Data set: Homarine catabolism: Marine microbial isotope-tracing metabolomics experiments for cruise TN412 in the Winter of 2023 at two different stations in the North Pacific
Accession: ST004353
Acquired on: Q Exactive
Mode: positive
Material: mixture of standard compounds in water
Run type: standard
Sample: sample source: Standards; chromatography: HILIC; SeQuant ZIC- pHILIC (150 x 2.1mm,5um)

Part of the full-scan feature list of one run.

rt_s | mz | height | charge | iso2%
250 | 436.342 | 3.6e4 | - | -
250 | 506.040 | 3.0e4 | - | -
251 | 329.280 | 4.2e4 | - | -
251 | 217.089 | 4.1e4 | - | -
251 | 215.088 | 2.8e4 | - | -
251 | 125.090 | 2.8e4 | - | -
252 | 190.079 | 4.1e4 | - | -
252 | 365.207 | 3.8e4 | - | -
252 | 95.019 | 2.6e4 | - | -
252 | 169.122 | 2.3e4 | - | -
253 | 112.421 | 5.0e4 | - | -
253 | 116.071 | 3.7e4 | - | -
253 | 274.057 | 3.4e4 | - | -
253 | 474.201 | 3.2e4 | - | -
253 | 118.032 | 2.7e4 | - | -
254 | 141.055 | 3.7e4 | - | -
254 | 243.207 | 2.6e4 | - | -
254 | 122.071 | 2.2e4 | - | -
255 | 94.546 | 4.0e4 | - | -
255 | 111.092 | 2.5e4 | - | -
255 | 415.211 | 2.5e4 | - | -
256 | 159.030 | 2.9e4 | - | -
256 | 423.183 | 2.5e4 | - | -
257 | 120.972 | 2.9e4 | - | -
257 | 369.135 | 2.8e4 | - | -
257 | 135.102 | 2.6e4 | - | -
257 | 166.975 | 2.3e4 | - | -
258 | 176.092 | 1.2e5 | - | -
258 | 112.026 | 2.8e4 | - | -
259 | 164.136 | 3.8e4 | - | -
259 | 117.066 | 2.8e4 | - | -
259 | 101.072 | 2.5e4 | - | -
260 | 67.042 | 3.4e4 | - | -
260 | 366.373 | 2.3e4 | - | -
262 | 64.017 | 3.3e4 | - | -
262 | 66.035 | 2.9e4 | - | -
262 | 230.140 | 2.6e4 | - | -
263 | 172.097 | 1.3e5 | - | -
263 | 275.091 | 6.4e4 | - | -
263 | 95.044 | 4.3e4 | - | -
263 | 112.421 | 3.8e4 | - | -
263 | 171.138 | 3.6e4 | - | -
263 | 213.093 | 3.4e4 | - | -
263 | 264.144 | 3.3e4 | - | -
263 | 118.123 | 2.8e4 | - | -
263 | 139.988 | 2.5e4 | - | -
264 | 318.166 | 6.1e4 | - | -
264 | 234.185 | 4.8e4 | - | -
264 | 315.301 | 4.0e4 | - | -
264 | 484.058 | 3.8e4 | - | -
264 | 343.296 | 3.8e4 | - | -
264 | 89.060 | 3.3e4 | - | -
264 | 310.311 | 2.5e4 | - | -
265 | 73.077 | 4.7e4 | - | -
265 | 144.928 | 4.4e4 | - | -
265 | 384.359 | 3.5e4 | - | -
265 | 196.133 | 2.9e4 | - | -
265 | 152.047 | 2.8e4 | - | -
265 | 506.041 | 2.8e4 | - | -
265 | 141.113 | 2.7e4 | - | -
265 | 150.078 | 2.6e4 | - | -
266 | 85.077 | 3.9e4 | - | -
266 | 98.985 | 3.7e4 | - | -
267 | 352.072 | 4.7e4 | - | -
267 | 270.038 | 3.6e4 | - | -
267 | 167.107 | 3.4e4 | - | -
267 | 112.175 | 3.2e4 | - | -
267 | 216.095 | 3.0e4 | - | -
268 | 256.166 | 5.0e4 | - | -
268 | 82.538 | 4.2e4 | - | -
268 | 115.076 | 2.9e4 | - | -
269 | 157.097 | 3.2e4 | - | -
269 | 339.088 | 2.2e4 | - | -
270 | 150.027 | 2.5e4 | - | -
271 | 297.041 | 2.9e4 | - | -
273 | 81.045 | 1.1e5 | - | -
273 | 182.118 | 7.7e4 | - | -
273 | 399.109 | 5.2e4 | - | -
273 | 257.267 | 4.0e4 | - | -
273 | 226.180 | 3.4e4 | - | -
273 | 100.025 | 3.2e4 | - | -
273 | 65.027 | 3.0e4 | - | -
273 | 120.972 | 2.8e4 | - | -
273 | 97.040 | 2.4e4 | - | -
273 | 159.030 | 2.2e4 | - | -
274 | 95.025 | 1.1e5 | - | -
274 | 122.007 | 3.9e4 | - | -
274 | 152.047 | 3.4e4 | - | -
274 | 138.066 | 3.2e4 | - | -
274 | 166.975 | 3.0e4 | - | -
275 | 474.201 | 3.9e4 | - | -
275 | 101.071 | 3.0e4 | - | -
275 | 236.113 | 2.7e4 | - | -
275 | 165.068 | 2.6e4 | - | -
276 | 139.988 | 2.8e4 | - | -
276 | 153.139 | 2.6e4 | - | -
277 | 116.107 | 8.0e4 | - | -
277 | 117.102 | 5.0e4 | - | -
277 | 112.421 | 4.8e4 | - | -
277 | 228.123 | 3.8e4 | - | -
277 | 124.044 | 3.8e4 | - | -
277 | 217.089 | 3.5e4 | - | -
277 | 164.136 | 2.5e4 | - | -
278 | 89.072 | 3.6e4 | - | -
278 | 105.055 | 2.9e4 | - | -
279 | 158.154 | 3.2e4 | - | -
279 | 199.181 | 3.1e4 | - | -
280 | 103.039 | 1.6e5 | - | -
280 | 223.097 | 4.1e4 | - | -
280 | 109.102 | 3.9e4 | - | -
280 | 112.200 | 3.5e4 | - | -
280 | 473.958 | 3.0e4 | - | -
281 | 115.095 | 3.5e4 | - | -
282 | 67.055 | 6.6e4 | - | -
282 | 142.086 | 6.2e4 | - | -
282 | 186.944 | 3.0e4 | - | -
282 | 233.075 | 2.8e4 | - | -
282 | 160.097 | 2.4e4 | - | -
283 | 112.175 | 3.7e4 | - | -
283 | 141.113 | 2.5e4 | - | -
284 | 116.071 | 3.7e4 | - | -
285 | 82.053 | 3.6e4 | - | -
285 | 153.139 | 3.1e4 | - | -
285 | 310.311 | 3.1e4 | - | -
285 | 106.053 | 2.6e4 | - | -
285 | 171.138 | 2.5e4 | - | -
286 | 241.068 | 7.4e4 | - | -
286 | 318.028 | 4.8e4 | - | -
286 | 288.944 | 4.7e4 | - | -
286 | 95.044 | 3.8e4 | - | -
286 | 423.183 | 3.1e4 | - | -
286 | 95.019 | 3.1e4 | - | -
287 | 241.004 | 5.4e4 | - | -
287 | 335.978 | 5.3e4 | - | -
287 | 111.092 | 4.5e4 | - | -
287 | 213.093 | 3.6e4 | - | -
287 | 475.298 | 2.3e4 | - | -
288 | 313.996 | 7.3e4 | - | -
288 | 138.043 | 5.2e4 | - | -
288 | 73.077 | 3.3e4 | - | -
288 | 112.421 | 3.2e4 | - | -
288 | 159.028 | 2.8e4 | - | -
288 | 157.097 | 2.7e4 | - | -
289 | 112.087 | 7.6e4 | - | -
289 | 97.040 | 2.8e4 | - | -
289 | 286.213 | 2.6e4 | - | -
290 | 313.143 | 4.5e4 | - | -
290 | 198.185 | 4.3e4 | - | -
290 | 151.097 | 3.2e4 | - | -
290 | 405.199 | 2.7e4 | - | -
291 | 367.094 | 1.5e5 | - | -
291 | 193.095 | 6.7e4 | - | -
291 | 235.080 | 6.4e4 | - | -
291 | 270.038 | 2.7e4 | - | -
292 | 112.062 | 4.4e4 | - | -
292 | 257.267 | 3.3e4 | - | -
292 | 88.048 | 3.1e4 | - | -
292 | 310.926 | 5.0e4 | - | -
292 | 103.087 | 4.7e4 | - | -
292 | 219.047 | 2.3e4 | - | -
293 | 233.112 | 2.9e4 | - | -
294 | 195.088 | 3.2e4 | - | -
294 | 94.546 | 3.2e4 | - | -
295 | 126.092 | 9.9e4 | - | -
295 | 121.065 | 7.2e4 | - | -
295 | 259.148 | 6.2e4 | - | -
295 | 125.090 | 2.4e4 | - | -
296 | 117.066 | 4.0e4 | - | -
297 | 392.288 | 3.5e4 | - | -
297 | 193.002 | 2.5e4 | - | -
298 | 154.086 | 1.1e5 | - | -
298 | 102.128 | 2.7e4 | - | -
299 | 127.073 | 5.9e4 | - | -
299 | 114.128 | 3.4e4 | - | -
299 | 171.138 | 3.3e4 | - | -
299 | 95.019 | 2.7e4 | - | -
299 | 135.102 | 2.4e4 | - | -
301 | 139.988 | 3.6e4 | - | -
301 | 436.342 | 3.5e4 | - | -
301 | 365.207 | 3.4e4 | - | -
301 | 266.007 | 3.1e4 | - | -
302 | 484.058 | 4.0e4 | - | -
302 | 215.088 | 3.1e4 | - | -
303 | 199.170 | 4.1e4 | - | -
303 | 112.175 | 4.1e4 | - | -
303 | 228.123 | 4.0e4 | - | -
303 | 95.044 | 3.7e4 | - | -
303 | 122.007 | 3.3e4 | - | -
304 | 268.104 | 3.9e4 | - | -
304 | 152.047 | 3.7e4 | - | -
304 | 355.934 | 8.9e4 | - | -
304 | 139.123 | 4.7e4 | - | -
304 | 216.096 | 3.6e4 | - | -
304 | 153.139 | 3.4e4 | - | -
304 | 118.123 | 3.1e4 | - | -
305 | 95.025 | 1.5e5 | - | -
305 | 492.324 | 4.9e4 | - | -
305 | 158.154 | 4.4e4 | - | -
305 | 85.077 | 3.4e4 | - | -
306 | 105.045 | 5.4e4 | - | -
306 | 163.075 | 4.1e4 | - | -
306 | 97.077 | 4.0e4 | - | -
307 | 70.066 | 1.0e5 | - | -
307 | 239.149 | 3.5e4 | - | -
307 | 82.538 | 3.4e4 | - | -
308 | 423.183 | 4.1e4 | - | -
308 | 223.097 | 3.1e4 | - | -
309 | 128.071 | 3.1e4 | - | -
311 | 112.062 | 5.4e4 | - | -
311 | 172.123 | 4.6e4 | - | -
312 | 231.239 | 3.7e4 | - | -
313 | 207.124 | 1.3e5 | - | -
313 | 228.232 | 4.5e4 | - | -
314 | 99.056 | 1.3e5 | - | -
314 | 173.081 | 1.2e5 | - | -
314 | 96.081 | 1.1e5 | - | -
314 | 288.944 | 5.4e4 | - | -
314 | 130.086 | 4.9e4 | - | -
314 | 312.112 | 4.8e4 | - | -
314 | 124.044 | 4.7e4 | - | -
315 | 144.102 | 7.4e4 | - | -
315 | 106.066 | 4.8e4 | - | -
315 | 227.175 | 4.5e4 | - | -
316 | 522.099 | 1.2e5 | - | -
316 | 80.050 | 1.0e5 | - | -
316 | 64.017 | 3.3e4 | - | -
316 | 82.066 | 3.0e4 | - | -
316 | 136.474 | 5.2e4 | - | -
316 | 136.179 | 4.8e4 | - | -
316 | 279.159 | 3.7e4 | - | -
317 | 135.651 | 9.1e4 | - | -
317 | 160.062 | 7.9e4 | - | -
317 | 94.041 | 6.6e4 | - | -
317 | 111.056 | 4.8e4 | - | -
317 | 215.088 | 4.5e4 | - | -
317 | 235.162 | 4.4e4 | - | -
319 | 347.150 | 1.5e5 | - | -
319 | 444.096 | 1.0e5 | - | -
319 | 166.098 | 4.1e4 | - | -
320 | 212.074 | 7.7e4 | - | -
320 | 177.088 | 6.2e4 | - | -
321 | 109.051 | 7.3e4 | - | -
322 | 349.144 | 1.1e5 | - | -
322 | 135.054 | 6.0e4 | - | -
324 | 230.248 | 7.5e4 | - | -
325 | 473.396 | 7.0e4 | - | -
325 | 82.066 | 5.2e4 | - | -
325 | 354.099 | 4.7e4 | - | -
325 | 123.939 | 3.9e4 | - | -
326 | 177.055 | 5.0e4 | - | -
326 | 362.093 | 3.7e4 | - | -
326 | 318.028 | 2.9e4 | - | -
327 | 121.065 | 4.0e4 | - | -
327 | 506.040 | 3.7e4 | - | -
327 | 77.039 | 3.2e4 | - | -
328 | 82.538 | 6.4e4 | - | -
328 | 112.421 | 5.3e4 | - | -
328 | 103.040 | 4.8e4 | - | -
328 | 227.173 | 4.3e4 | - | -
328 | 147.003 | 3.4e4 | - | -
329 | 343.296 | 4.1e4 | - | -
329 | 112.025 | 3.9e4 | - | -
330 | 115.123 | 7.9e4 | - | -
330 | 60.065 | 3.5e4 | - | -
330 | 285.201 | 3.1e4 | - | -
331 | 171.138 | 4.0e4 | - | -
333 | 318.166 | 8.3e4 | - | -
333 | 380.192 | 8.3e4 | - | -
333 | 67.042 | 3.6e4 | - | -
335 | 499.102 | 7.6e4 | - | -
335 | 241.004 | 5.1e4 | - | -
335 | 91.042 | 4.8e4 | - | -
335 | 139.123 | 3.9e4 | - | -
335 | 115.095 | 3.9e4 | - | -
336 | 313.143 | 4.8e4 | - | -
336 | 159.031 | 3.9e4 | - | -
336 | 329.280 | 3.8e4 | - | -
336 | 66.035 | 2.7e4 | - | -
338 | 106.066 | 3.8e4 | - | -
338 | 152.022 | 6.7e4 | - | -
338 | 392.288 | 5.7e4 | - | -
338 | 117.103 | 3.3e4 | - | -
338 | 94.546 | 3.3e4 | - | -
339 | 473.957 | 4.4e4 | - | -
339 | 174.113 | 3.7e4 | - | -
340 | 116.073 | 6.3e4 | - | -
340 | 249.107 | 5.1e4 | - | -
340 | 163.075 | 4.9e4 | - | -
340 | 118.123 | 3.8e4 | - | -
341 | 188.857 | 4.6e4 | - | -
341 | 352.160 | 4.5e4 | - | -
341 | 217.089 | 4.4e4 | - | -
341 | 113.976 | 4.1e4 | - | -
342 | 112.062 | 4.7e4 | - | -
342 | 155.107 | 4.4e4 | - | -
342 | 158.030 | 3.0e4 | - | -
343 | 101.060 | 2.8e4 | - | -
344 | 422.100 | 1.1e5 | - | -
344 | 172.884 | 1.1e5 | - | -
344 | 107.071 | 4.9e4 | - | -
345 | 228.123 | 7.7e4 | - | -
345 | 386.029 | 7.5e4 | - | -
345 | 383.971 | 5.2e4 | - | -
345 | 213.094 | 4.0e4 | - | -
345 | 142.123 | 3.8e4 | - | -
345 | 171.138 | 3.5e4 | - | -
346 | 362.093 | 5.1e4 | - | -
346 | 327.149 | 3.7e4 | - | -
347 | 451.401 | 7.1e4 | - | -
347 | 384.358 | 4.2e4 | - | -
348 | 325.154 | 1.5e5 | - | -
348 | 365.050 | 7.7e4 | - | -
348 | 117.103 | 4.1e4 | - | -
348 | 114.157 | 2.8e4 | - | -
348 | 352.198 | 7.6e4 | - | -
348 | 113.751 | 5.8e4 | - | -
348 | 111.805 | 5.8e4 | - | -
348 | 114.383 | 5.5e4 | - | -
348 | 114.129 | 4.1e4 | - | -
348 | 164.136 | 3.5e4 | - | -
348 | 139.988 | 3.1e4 | - | -
348 | 115.095 | 2.7e4 | - | -
349 | 158.154 | 3.7e4 | - | -
352 | 62.983 | 5.2e4 | - | -
352 | 215.088 | 3.0e4 | - | -
352 | 158.031 | 2.8e4 | - | -
353 | 195.088 | 2.8e4 | - | -
354 | 103.039 | 4.1e4 | - | -
354 | 121.065 | 3.2e4 | - | -
355 | 232.120 | 8.1e4 | - | -
355 | 343.296 | 5.7e4 | - | -
356 | 95.044 | 3.7e4 | - | -
356 | 112.025 | 3.4e4 | - | -
356 | 97.040 | 2.8e4 | - | -
356 | 423.183 | 2.7e4 | - | -
356 | 107.967 | 2.3e4 | - | -
356 | 522.951 | 2.2e4 | - | -
357 | 111.092 | 3.6e4 | - | -
357 | 122.007 | 2.3e4 | - | -
358 | 165.114 | 5.8e4 | - | -
358 | 98.985 | 4.5e4 | - | -
358 | 112.421 | 4.1e4 | - | -
358 | 97.077 | 3.1e4 | - | -
358 | 108.081 | 2.9e4 | - | -
358 | 288.944 | 6.1e4 | - | -
358 | 89.060 | 3.6e4 | - | -
358 | 233.112 | 3.3e4 | - | -
358 | 159.030 | 2.8e4 | - | -
358 | 171.065 | 2.6e4 | - | -
358 | 122.097 | 2.5e4 | - | -
359 | 340.348 | 4.0e4 | - | -
359 | 257.267 | 3.7e4 | - | -
360 | 400.244 | 1.1e5 | - | -
360 | 484.058 | 4.1e4 | - | -
360 | 335.978 | 4.0e4 | - | -
360 | 354.099 | 3.8e4 | - | -
360 | 87.056 | 3.2e4 | - | -
360 | 141.114 | 2.9e4 | - | -
360 | 319.055 | 2.7e4 | - | -
361 | 318.028 | 3.0e4 | - | -
361 | 111.067 | 2.9e4 | - | -
361 | 65.027 | 2.4e4 | - | -
364 | 92.058 | 2.6e4 | - | -
365 | 171.138 | 3.0e4 | - | -
366 | 355.368 | 2.9e4 | - | -
367 | 128.954 | 6.1e4 | - | -
367 | 290.269 | 5.5e4 | - | -
368 | 220.133 | 8.4e4 | - | -
368 | 234.185 | 4.8e4 | - | -
368 | 165.068 | 3.7e4 | - | -
368 | 316.285 | 2.8e4 | - | -
368 | 266.007 | 2.6e4 | - | -
369 | 339.088 | 2.5e4 | - | -
370 | 161.096 | 7.6e4 | - | -
370 | 153.139 | 3.7e4 | - | -
370 | 506.040 | 3.6e4 | - | -
370 | 167.107 | 2.6e4 | - | -
370 | 424.263 | 2.4e4 | - | -
370 | 87.045 | 1.5e5 | - | -
370 | 336.326 | 6.3e4 | - | -
370 | 338.056 | 5.3e4 | - | -
370 | 158.081 | 2.2e4 | - | -
371 | 85.077 | 3.2e4 | - | -
371 | 522.951 | 3.1e4 | - | -
371 | 282.030 | 3.0e4 | - | -
371 | 262.144 | 2.7e4 | - | -
372 | 112.421 | 4.3e4 | - | -
372 | 112.051 | 2.6e4 | - | -
373 | 431.100 | 2.7e4 | - | -
374 | 159.031 | 3.2e4 | - | -
374 | 310.311 | 2.8e4 | - | -
375 | 284.295 | 7.6e4 | - | -
375 | 357.099 | 3.9e4 | - | -
375 | 219.136 | 3.3e4 | - | -
375 | 352.072 | 3.2e4 | - | -
375 | 64.017 | 2.8e4 | - | -
375 | 93.045 | 2.7e4 | - | -
375 | 142.123 | 2.4e4 | - | -
376 | 151.097 | 3.7e4 | - | -
376 | 109.102 | 3.2e4 | - | -
